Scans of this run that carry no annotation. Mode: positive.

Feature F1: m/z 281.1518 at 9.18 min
83.0837; 6665
88.0387; 4902
104.1072; 9805
139.0307; 6274
158.0372; 5293
183.8849; 5688
184.0798; 10000
188.9977; 7256
210.9663; 5098
215.9227; 6274
225.9117; 5884
233.9416; 10000
241.8817; 5884
251.7764; 5098
268.9049; 7646
270.1447; 5884
272.8323; 5488
276.9450; 7256

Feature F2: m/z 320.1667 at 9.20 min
110.9027; 5737
124.0797; 7211
136.9301; 7047
142.9598; 4918
163.9551; 5901
167.1759; 6228
210.9674; 4918
230.9270; 4591
240.0437; 5246
240.0996; 6228
260.0042; 4918
261.1266; 7866
273.1579; 4754
291.1545; 10000
293.1848; 4918
300.3116; 6064
309.1765; 4754
318.2901; 8854

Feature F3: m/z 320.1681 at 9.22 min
95.0859; 4412
104.1125; 4854
118.9160; 4119
171.1374; 4412
184.0721; 10000
185.0760; 6323
211.8859; 4707
241.0990; 6914
242.0869; 4412
282.0100; 4119
282.1603; 5439
291.1749; 5293
292.6942; 4854
296.0538; 5884
300.1572; 4412
308.6626; 7061
309.1550; 4558
316.0316; 5293

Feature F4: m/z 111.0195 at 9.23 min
83.9972; 1553
87.0033; 5757
88.0038; 5532
91.0091; 1136
93.0007; 1477
93.9971; 833
97.0087; 10000
97.9746; 1288
97.9979; 1288
98.9861; 682
100.0106; 568
105.0130; 530
106.0142; 3484
107.0170; 1288
111.0189; 1174

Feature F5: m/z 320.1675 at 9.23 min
109.0978; 4153
180.9538; 3999
184.0738; 6460
184.8829; 3691
192.9584; 5078
212.0429; 4768
239.0039; 3999
251.9040; 3999
254.1489; 4153
270.1189; 4922
272.8847; 4768
281.8696; 5229
291.1699; 4768
293.1691; 6616
300.1824; 8306
309.1738; 5078
314.0283; 10000
318.2130; 5229

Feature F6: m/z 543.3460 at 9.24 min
86.0950; 561
104.1049; 3250
105.1116; 508
124.9980; 783
184.0725; 571
210.9655; 413
247.2067; 444
285.2700; 444
341.3065; 2339
342.3030; 793
371.2712; 434
395.4296; 402
487.2791; 10000
488.2841; 1746
506.3695; 434
513.7914; 444
529.3757; 529
543.3488; 3979

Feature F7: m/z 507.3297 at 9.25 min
97.1019; 257
122.1075; 374
212.9483; 249
313.0465; 234
327.0920; 249
367.3207; 1191
368.3178; 374
371.2695; 218
377.0663; 226
382.7004; 280
397.7467; 296
409.2271; 288
410.2471; 234
435.7513; 265
467.1693; 343
474.0922; 257
474.2844; 273
507.3292; 10000

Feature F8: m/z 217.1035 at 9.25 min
133.9289; 1802
135.9305; 961
146.0836; 871
149.0101; 961
152.9375; 841
158.0146; 751
159.0030; 811
160.0684; 601
160.9574; 781
163.0718; 901
170.9346; 901
174.8988; 660
174.9580; 841
185.0684; 871
190.9961; 721
192.9273; 901
204.9924; 721
217.1046; 10000

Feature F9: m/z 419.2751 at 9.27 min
123.0169; 725
134.9861; 641
137.0937; 523
162.0194; 472
175.0768; 573
184.0750; 961
252.1457; 1079
265.1710; 472
283.2577; 590
328.7677; 590
351.7770; 607
359.2544; 506
371.7620; 725
380.2742; 1517
389.2517; 843
390.1091; 725
398.2560; 506
419.2774; 10000

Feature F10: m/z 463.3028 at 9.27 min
95.0893; 576
123.1168; 353
213.9437; 459
249.2610; 377
262.9684; 612
265.2533; 447
317.0038; 424
334.9980; 447
337.2068; 529
393.1956; 377
413.3156; 435
416.2074; 412
418.8549; 506
425.7508; 424
434.5094; 388
449.6891; 377
461.0092; 494
463.3034; 10000

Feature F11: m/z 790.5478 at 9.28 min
184.0724; 10000
185.0745; 1467
339.2850; 712
603.5338; 507
605.5498; 3345
606.5692; 580
649.5198; 2803
650.5248; 1305
786.5973; 881
787.6057; 1220
788.6106; 1545
790.5377; 1522

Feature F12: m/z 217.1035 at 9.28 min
115.9986; 468
117.9490; 750
121.1020; 515
126.9489; 726
131.0577; 492
133.9149; 820
133.9334; 1569
134.9626; 445
135.9251; 586
140.9878; 421
152.0208; 445
168.9674; 492
174.9579; 656
176.9396; 398
193.9891; 515
197.9839; 867
207.9869; 1100
217.1017; 10000

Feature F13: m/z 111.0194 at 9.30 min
77.9983; 4304
78.9971; 2373
82.9969; 2542
87.0032; 4136
88.0022; 10000
90.0116; 1288
91.0063; 847
93.0028; 779
96.0071; 4338
97.0089; 8574
97.8906; 644
98.9631; 983
99.0114; 3018
100.0118; 6372
106.0138; 1119
111.0180; 1085

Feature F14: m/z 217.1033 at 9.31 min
80.9412; 557
92.9006; 304
112.0245; 608
116.9848; 532
132.9562; 380
133.9258; 3645
135.9267; 1089
151.9392; 1038
159.0945; 506
164.9611; 608
171.9441; 506
174.9617; 1393
191.9653; 633
192.9910; 456
193.9962; 481
194.9834; 582
217.1051; 10000

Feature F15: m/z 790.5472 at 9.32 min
124.9965; 514
184.0454; 423
184.0732; 10000
185.0708; 428
603.5357; 983
605.5464; 2505
606.5533; 700
649.5170; 2201
650.5176; 1476
786.6047; 539
787.6064; 1138
788.6112; 1335
790.5492; 2167

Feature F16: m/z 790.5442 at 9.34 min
151.1482; 455
184.0723; 10000
185.0737; 1101
341.2986; 416
603.5322; 714
605.5497; 1708
606.5541; 854
649.5180; 2815
650.5236; 876
786.5958; 1034
787.6003; 1056
787.6782; 438
788.6132; 1573
790.5428; 2505

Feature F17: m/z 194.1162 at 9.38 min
133.0844; 991
133.9240; 816
135.0459; 2798
136.9271; 525
137.0731; 1021
144.9641; 612
154.1514; 699
162.9779; 1166
172.9474; 641
172.9762; 875
181.9065; 612
194.1133; 10000

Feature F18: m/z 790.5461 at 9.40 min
124.9985; 409
184.0723; 10000
185.0776; 1654
186.0772; 562
603.5192; 492
605.5480; 1973
606.5491; 587
649.5222; 2913
650.5300; 734
786.5938; 1105
787.5993; 1271
787.6652; 402
788.6027; 970
790.5395; 1890

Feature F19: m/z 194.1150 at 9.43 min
120.0762; 396
128.9629; 551
128.9865; 529
135.0444; 3943
136.0460; 661
142.9418; 441
150.0534; 374
151.9383; 551
155.9697; 286
168.1980; 374
171.9888; 815
174.9563; 551
183.0178; 551
189.0492; 661
194.1172; 10000

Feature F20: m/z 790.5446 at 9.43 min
81.0681; 415
184.0723; 10000
185.0747; 1012
339.2885; 511
593.5426; 501
603.5338; 698
605.5474; 3137
606.5522; 850
649.5186; 2891
650.5286; 1335
651.5212; 567
786.6076; 1427
787.6039; 2181
788.5435; 425
788.6257; 724
790.5413; 2820

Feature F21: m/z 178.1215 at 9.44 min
76.0201; 682
82.0630; 630
84.9568; 682
119.0465; 499
135.9118; 709
135.9235; 919
141.9542; 577
144.9611; 682
178.1198; 10000

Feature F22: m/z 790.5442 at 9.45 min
124.9978; 424
184.0716; 10000
185.0743; 1208
339.2913; 465
352.2859; 428
603.5839; 410
605.5450; 2192
606.5546; 752
649.5182; 2876
650.5223; 1362
786.5963; 1727
787.6013; 1582
788.6106; 1490
790.5393; 1964

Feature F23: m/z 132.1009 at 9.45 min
86.0947; 10000
88.0046; 912
97.9963; 1050
100.0120; 884
101.0089; 994
110.9741; 690
111.0192; 829
112.0148; 773
115.9583; 635
120.0263; 690
132.0998; 6436

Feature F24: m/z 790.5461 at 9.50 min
121.1000; 419
184.0728; 10000
185.0724; 866
339.2858; 639
603.5312; 1015
605.5494; 2576
606.5451; 596
607.5675; 405
649.5202; 2385
650.5172; 1541
651.5217; 575
786.5955; 1349
787.6060; 2207
788.6085; 859
790.5456; 2620

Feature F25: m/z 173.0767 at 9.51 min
126.9668; 531
128.9750; 898
129.0882; 857
130.9461; 857
130.9649; 1714
131.9276; 3469
132.9256; 939
132.9530; 776
133.0001; 939
139.9608; 939
143.9692; 857
149.9413; 1224
149.9595; 1021
150.9662; 2367
169.9470; 1061
170.9699; 1510
173.0740; 10000

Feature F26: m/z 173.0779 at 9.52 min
90.9006; 618
92.9001; 772
100.9401; 540
113.9367; 540
125.9121; 656
126.0752; 540
128.0432; 811
128.1033; 2008
131.9070; 463
131.9348; 1776
142.9592; 656
147.9639; 734
151.9358; 1390
169.9510; 695
173.0771; 10000

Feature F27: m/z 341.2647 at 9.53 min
107.0146; 1177
118.9200; 1213
123.1087; 1287
125.1322; 883
162.9143; 1213
184.0743; 809
192.0028; 919
249.9090; 919
255.8704; 992
264.2646; 1985
264.8945; 919
289.0071; 919
297.2634; 956
301.1679; 1103
306.9236; 992
318.9701; 883
339.2455; 956
341.2660; 10000

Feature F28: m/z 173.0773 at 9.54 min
128.9729; 638
131.9293; 886
132.0005; 638
132.9564; 674
148.9410; 851
149.9381; 497
149.9552; 674
150.9561; 638
154.0282; 958
155.9370; 674
159.9527; 958
167.9640; 1170
168.9761; 851
173.0782; 10000

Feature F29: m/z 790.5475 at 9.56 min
86.0960; 541
184.0715; 10000
185.0757; 985
354.2758; 455
603.5416; 742
604.5457; 596
605.5477; 2323
606.5526; 1083
649.5187; 2913
650.5223; 1462
786.6091; 958
787.6045; 1884
788.5378; 558
788.6140; 1240
790.5426; 2079

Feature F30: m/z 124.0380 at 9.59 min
78.0350; 177
79.0158; 171
84.9570; 165
90.9511; 342
103.9493; 101
113.9618; 139
114.9427; 158
115.9614; 279
115.9775; 196
119.9595; 171
121.8874; 139
124.0382; 10000

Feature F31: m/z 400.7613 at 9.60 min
157.0000; 1405
184.0714; 7354
209.9436; 1405
260.1357; 1611
320.1865; 1405
370.2446; 2520
371.2448; 5000
379.2513; 2810
380.2494; 1859
380.2688; 2190
380.7576; 1488
388.2575; 2644
389.2528; 10000
389.7533; 3555
390.2531; 4009
390.7481; 3389
398.2542; 1901
398.3340; 2314

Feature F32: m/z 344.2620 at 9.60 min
77.0067; 745
83.0823; 745
133.0967; 769
162.9081; 695
184.0755; 2778
230.0786; 769
240.2703; 2830
247.0791; 1588
255.2211; 794
264.2720; 1638
267.2679; 819
289.9626; 720
298.2496; 1290
299.2651; 819
332.6695; 794
333.1339; 745
337.8810; 745
344.2614; 10000

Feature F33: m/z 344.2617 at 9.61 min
80.9510; 1237
81.0678; 1343
86.0940; 883
118.9193; 954
149.1292; 954
184.0716; 4028
186.9871; 1025
226.8982; 1060
229.0706; 954
229.1520; 813
233.9904; 1060
239.8262; 1060
255.2089; 1696
264.2684; 5688
295.1953; 1237
298.2606; 1943
313.1962; 1166
344.2619; 10000

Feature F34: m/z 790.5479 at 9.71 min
184.0724; 10000
185.0761; 758
603.5347; 729
605.5490; 2668
606.5486; 1001
649.5227; 2141
650.5175; 863
786.5895; 872
787.6017; 1638
788.5381; 599
788.6125; 1052
790.5480; 1354

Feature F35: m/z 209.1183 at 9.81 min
91.0531; 595
107.0835; 677
119.0844; 965
130.9995; 3572
143.9962; 616
145.0978; 555
146.9023; 555
149.0104; 1315
150.0644; 3203
159.0096; 616
163.0879; 842
168.0782; 780
171.1201; 1006
172.1010; 1006
184.9716; 595
200.1186; 1458
205.9297; 677
209.1194; 10000

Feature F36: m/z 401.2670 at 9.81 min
107.0862; 1713
184.0713; 8208
185.0758; 2072
269.1501; 1674
311.2984; 2510
312.2979; 1952
337.0158; 1793
371.2480; 4224
379.2576; 3784
380.2526; 4065
387.7608; 1593
388.2779; 1753
389.2548; 4661
390.2550; 2430
390.7595; 2390
399.2006; 1873
399.3047; 5659
401.2673; 10000

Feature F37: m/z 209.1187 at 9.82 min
81.0725; 675
84.9563; 623
86.9560; 545
105.0728; 623
107.0890; 623
124.0815; 779
125.9886; 935
126.9854; 728
130.9977; 2883
149.0115; 2026
150.0659; 1247
155.9703; 779
164.0788; 779
166.1002; 649
168.9424; 623
186.1120; 545
200.1150; 1195
209.1189; 10000

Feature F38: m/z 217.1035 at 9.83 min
80.0609; 1238
83.0844; 1238
98.9879; 1476
113.9725; 1095
119.0839; 1523
133.8963; 714
133.9278; 809
133.9664; 1381
135.9254; 1952
139.9937; 1238
148.9786; 809
151.9386; 809
158.0945; 1238
174.9579; 905
174.9789; 857
188.9967; 952
204.0458; 1047
217.1016; 10000

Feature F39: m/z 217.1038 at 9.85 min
80.9509; 903
81.0626; 1335
95.0836; 1011
112.9917; 939
133.9293; 1913
135.9256; 2600
149.0183; 1191
152.9531; 1227
156.8888; 794
158.0125; 867
174.9001; 939
176.9527; 1769
177.9536; 1011
183.1114; 1155
191.9731; 794
197.1182; 2383
206.1106; 794
217.1051; 10000

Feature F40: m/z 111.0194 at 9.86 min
77.9966; 710
78.9992; 2842
79.9971; 1558
83.9964; 929
87.0036; 5767
88.0030; 10000
88.9991; 765
91.0073; 956
92.9994; 1011
97.0088; 6313
98.0005; 1229
98.9834; 738
99.0117; 2458
100.0125; 1913
109.0157; 2542

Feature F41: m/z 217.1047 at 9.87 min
81.0698; 517
98.9759; 640
110.9177; 665
131.0016; 739
132.9570; 517
133.9307; 1527
134.0686; 542
135.9231; 1503
151.9391; 566
153.9328; 911
156.0458; 764
173.9427; 985
176.9718; 665
197.1157; 1256
206.0881; 591
206.1210; 1527
215.1241; 764
217.1034; 10000

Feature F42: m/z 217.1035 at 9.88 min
98.9735; 714
115.9564; 383
133.9289; 2856
134.9569; 357
139.9984; 459
149.0144; 969
158.0097; 510
173.1193; 944
174.9568; 587
176.9517; 536
177.0010; 638
188.1204; 638
191.0059; 561
192.8821; 1224
192.9486; 485
193.1607; 281
206.1183; 561
217.1021; 10000

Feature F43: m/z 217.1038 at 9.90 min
98.0674; 612
130.9917; 671
133.9304; 875
135.9266; 1342
153.9361; 1312
163.0985; 699
172.9781; 875
174.9481; 875
176.9501; 641
176.9764; 1050
187.0617; 467
191.1236; 845
217.1011; 10000

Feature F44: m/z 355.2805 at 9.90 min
109.1012; 479
111.0798; 523
133.9722; 719
159.9080; 697
186.0795; 610
207.1368; 523
212.8605; 719
220.9315; 457
259.1393; 784
264.2614; 697
272.9015; 632
312.1222; 654
315.8373; 676
331.2982; 436
344.2891; 545
353.1635; 806
353.6785; 457
355.2805; 10000

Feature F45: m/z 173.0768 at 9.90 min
85.0733; 818
125.9654; 392
133.1076; 1103
133.9282; 747
148.9696; 1068
149.9390; 676
150.9709; 783
151.9331; 783
155.9632; 1068
163.9726; 1103
173.0768; 10000

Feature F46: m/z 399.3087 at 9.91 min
175.0144; 2559
184.0702; 9683
216.9768; 1693
239.9410; 1299
243.1046; 1456
264.2679; 2401
337.1996; 1851
370.2417; 1693
371.2661; 3896
378.2124; 1456
378.7466; 1378
379.2576; 3308
380.2526; 1378
380.7454; 1771
381.2355; 1771
389.2591; 6260
390.2658; 1969
399.3072; 10000

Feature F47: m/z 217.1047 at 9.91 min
115.0400; 587
133.9316; 1931
133.9753; 440
134.8812; 367
135.9260; 2078
140.9515; 562
140.9850; 489
151.9375; 734
157.8853; 636
174.8992; 1149
174.9496; 1638
176.9520; 1663
176.9821; 1002
192.9108; 905
192.9726; 2323
194.1348; 1149
215.0886; 709
217.1030; 10000

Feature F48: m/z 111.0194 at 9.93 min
77.9997; 926
79.0044; 1296
83.9844; 793
83.9957; 2010
87.0027; 1403
88.0041; 8120
91.0046; 793
93.0027; 793
97.0079; 10000
100.0129; 1138
106.0135; 1534
109.0186; 635

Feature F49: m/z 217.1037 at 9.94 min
90.9753; 468
115.9567; 649
133.9286; 1714
134.8857; 1377
135.9225; 519
151.9384; 545
156.8888; 675
171.9469; 623
174.9531; 364
176.9442; 857
177.0859; 701
177.9429; 649
186.0106; 649
191.9955; 519
192.9770; 675
193.1144; 831
193.9941; 468
217.1049; 10000

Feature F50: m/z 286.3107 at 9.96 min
80.9470; 1594
115.9673; 1449
139.0069; 1486
143.9595; 978
167.9694; 978
215.8856; 1666
220.8787; 833
221.8816; 906
231.8670; 942
243.8834; 1848
245.8513; 1051
254.1464; 942
261.8960; 1594
263.8948; 978
264.1343; 906
267.2556; 1232
284.3378; 1631
286.3106; 10000

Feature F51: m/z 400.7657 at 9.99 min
184.0731; 10000
185.0737; 2974
239.0481; 2500
259.0291; 2703
264.2686; 3109
294.1350; 3109
335.8176; 2974
371.2503; 3446
371.7619; 3852
372.2576; 6217
379.2495; 3109
380.2808; 2703
381.3151; 3040
388.2487; 3515
389.2633; 5610
389.7587; 5340
390.2568; 5137
390.7536; 4800

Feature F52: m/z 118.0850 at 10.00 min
76.9338; 411
100.0730; 505
118.0857; 10000

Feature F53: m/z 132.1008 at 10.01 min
80.0073; 989
86.0943; 8276
88.0044; 2161
89.0111; 879
97.0108; 2307
106.0132; 1282
109.0178; 916
112.0269; 1392
115.9643; 1282
116.9718; 586
120.0212; 1538
123.9599; 769
132.0999; 10000

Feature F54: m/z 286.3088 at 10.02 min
80.9464; 1610
113.0581; 787
126.9089; 899
127.1448; 787
137.0897; 974
164.9244; 787
184.8868; 787
192.8741; 936
227.8796; 1236
236.9041; 1086
238.8799; 1049
242.9251; 787
243.8859; 1124
244.1368; 824
261.8941; 5059
262.9226; 824
284.3293; 1722
286.3117; 10000

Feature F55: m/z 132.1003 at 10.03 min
86.0962; 10000
97.0083; 947
97.0301; 1199
108.0944; 947
111.0167; 662
121.9626; 1577
126.9633; 662
132.1002; 6499

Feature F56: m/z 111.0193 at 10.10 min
77.9980; 1724
78.9989; 4568
83.9966; 1322
87.0049; 804
88.0048; 10000
89.0039; 1523
92.9992; 920
93.9982; 1092
97.0083; 3477
97.9980; 661
99.0111; 2213
100.0124; 3132
101.0084; 2356
106.0139; 718
109.0183; 2644

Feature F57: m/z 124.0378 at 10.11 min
80.0475; 99
101.9491; 337
109.0304; 353
124.0380; 10000

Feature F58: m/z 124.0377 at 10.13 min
78.0326; 118
80.0458; 124
96.0436; 91
113.9615; 258
115.9583; 323
116.9741; 113
118.9432; 156
124.0384; 10000

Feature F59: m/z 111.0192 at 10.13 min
77.9991; 2842
79.0004; 3579
83.9945; 2158
87.0033; 3369
88.0030; 8735
88.9871; 1263
90.0002; 1316
91.0078; 2632
92.9010; 789
92.9998; 2053
97.0099; 10000
98.0070; 1790
98.9992; 3210
100.0130; 4421
104.8864; 684
106.0129; 1526
106.8971; 1473
109.0159; 1947

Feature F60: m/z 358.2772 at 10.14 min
83.0899; 948
94.0761; 1897
102.0377; 1265
117.9544; 1699
124.9959; 1542
192.9612; 1067
199.1483; 1146
215.8690; 909
229.1015; 988
254.2850; 1897
296.8391; 988
312.2675; 1779
313.2622; 909
321.2197; 1067
321.9342; 1344
338.3386; 1699
356.4010; 988
358.2735; 10000

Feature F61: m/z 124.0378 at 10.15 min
80.0464; 186
97.0772; 157
106.0292; 143
107.0648; 229
115.9646; 258
116.9720; 451
124.0382; 10000

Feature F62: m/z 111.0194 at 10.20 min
77.9970; 951
78.9561; 1074
78.9968; 2700
88.0034; 10000
91.0039; 859
97.0088; 7026
97.9869; 736
99.0112; 1257
100.0130; 3406
106.0137; 3557
109.0205; 1656
111.0191; 4448

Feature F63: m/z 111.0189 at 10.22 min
77.9985; 898
78.9980; 2754
79.9931; 840
82.9954; 1624
83.9956; 1710
87.0028; 2581
88.0030; 10000
89.0031; 1536
91.0061; 2754
91.0568; 522
93.9980; 812
97.0088; 4319
98.0043; 1594
99.9962; 493
100.0124; 3276
104.9413; 435
106.0160; 3652
109.0194; 2203

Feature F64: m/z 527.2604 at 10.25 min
83.0834; 1158
145.0959; 965
178.1150; 1081
190.9468; 1312
223.9548; 1467
249.2585; 1004
283.0981; 1042
284.1184; 1158
313.1310; 965
359.7213; 1042
364.8578; 1621
368.6652; 1699
413.1324; 1004
458.3116; 1158
461.1349; 1467
482.3686; 965
525.3396; 2201
527.2604; 10000

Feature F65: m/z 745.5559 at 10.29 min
149.1294; 429
184.0723; 3269
308.2896; 717
314.2717; 459
339.2859; 471
385.2773; 410
577.5134; 784
600.5069; 1494
601.5142; 925
603.5325; 10000
604.5387; 3362
605.5391; 1831
742.5341; 790
745.5567; 2296

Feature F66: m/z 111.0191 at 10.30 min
78.9992; 1469
82.9960; 559
83.9991; 583
88.0036; 10000
89.0017; 1515
90.8799; 559
91.0088; 606
96.0106; 629
97.0078; 6318
97.9988; 699
100.0117; 1981
106.0134; 2448
109.0195; 606
111.0212; 652

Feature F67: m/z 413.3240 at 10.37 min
123.0816; 514
154.9432; 514
208.9394; 453
211.0145; 604
264.2630; 529
300.2831; 453
319.1877; 649
337.2056; 1344
339.2188; 544
351.0508; 438
359.1329; 483
362.2579; 529
363.1808; 438
363.2557; 574
371.2625; 1919
371.7704; 529
371.9991; 544
413.3218; 10000

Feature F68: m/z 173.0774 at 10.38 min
130.0604; 625
131.0253; 404
149.9589; 992
151.9348; 698
153.9608; 956
155.9578; 919
157.0135; 956
169.9792; 1654
173.0770; 10000

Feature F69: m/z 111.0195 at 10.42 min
78.9981; 4358
87.0012; 717
88.0031; 10000
88.9991; 746
91.0077; 895
97.0086; 6270
98.9945; 865
100.0124; 1970
106.0145; 1284
109.0174; 2090

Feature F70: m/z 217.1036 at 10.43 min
86.9772; 1119
90.9711; 397
97.1036; 830
112.9597; 867
130.9971; 1444
133.9155; 975
184.0181; 975
199.0014; 903
209.9869; 1119
214.1366; 1553
217.1048; 10000

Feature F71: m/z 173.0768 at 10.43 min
127.0725; 895
127.9711; 1443
132.0024; 1144
133.9277; 2239
142.9504; 1493
149.9571; 1045
159.9602; 945
173.0773; 10000

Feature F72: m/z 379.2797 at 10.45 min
85.1017; 693
95.0476; 619
112.0272; 619
179.1118; 693
229.1199; 743
235.1435; 693
243.2150; 817
245.0246; 792
250.2536; 693
294.1874; 792
317.7470; 767
321.2150; 668
337.7271; 767
340.2689; 643
362.3058; 990
376.7842; 1559
377.2733; 990
379.2786; 10000

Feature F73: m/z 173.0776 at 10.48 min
113.0747; 712
131.9480; 463
133.9265; 1780
159.9566; 712
173.0760; 10000

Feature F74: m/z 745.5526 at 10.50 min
95.0834; 669
184.0728; 5205
308.2926; 823
313.2703; 1346
315.2787; 695
339.2925; 772
385.2734; 1758
577.5295; 583
599.4991; 883
600.5079; 3276
601.5048; 5239
602.5026; 1261
603.5348; 10000
604.5336; 3918
605.5388; 1423
741.5262; 592
742.5277; 3311
745.5595; 2925

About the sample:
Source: Mus musculus
Mass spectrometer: maXis
Health: autism spectrum disorder model
Project: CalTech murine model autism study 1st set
